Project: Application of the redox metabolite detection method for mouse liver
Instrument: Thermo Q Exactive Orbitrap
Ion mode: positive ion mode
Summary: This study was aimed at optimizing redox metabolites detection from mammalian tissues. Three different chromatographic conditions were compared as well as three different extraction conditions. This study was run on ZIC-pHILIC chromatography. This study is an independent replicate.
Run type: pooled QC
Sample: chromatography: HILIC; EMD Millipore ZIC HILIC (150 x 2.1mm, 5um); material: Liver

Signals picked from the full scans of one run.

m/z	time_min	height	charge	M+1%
187.097	20.68	1.9e4	-	-
332.844	20.68	1.8e4	-	-
160.181	20.68	1.7e4	-	-
472.785	20.68	1.6e4	-	-
172.919	20.70	3.7e4	-	-
268.864	20.70	3.2e4	-	-
326.146	20.70	1.9e4	-	-
250.843	20.73	4.6e4	-	-
137.133	20.73	1.7e4	-	-
200.173	20.73	1.5e4	-	-
322.295	20.73	1.4e4	-	-
203.223	20.73	1.4e4	-	-
626.664	20.73	1.4e4	-	-
172.141	20.73	1.3e4	-	-
624.235	20.75	1.9e4	-	-
494.767	20.75	1.7e4	-	-
832.239	20.75	1.6e4	-	-
150.128	20.75	1.2e4	-	-
227.128	20.78	1.8e4	-	-
200.201	20.78	1.7e4	-	-
254.994	20.78	1.6e4	-	-
175.133	20.80	2.1e4	-	-
184.133	20.80	2.1e4	-	-
344.228	20.83	1.7e4	-	-
212.149	20.83	1.7e4	-	-
356.890	20.83	1.7e4	-	-
160.133	20.83	1.3e4	-	-
515.178	20.83	1.1e4	-	-
146.081	20.85	1.8e4	-	-
137.025	20.85	1.7e4	-	-
201.112	20.88	1.4e4	-	-
137.071	20.90	1.6e4	-	-
201.149	20.90	1.4e4	-	-
89.071	20.90	1.3e4	-	-
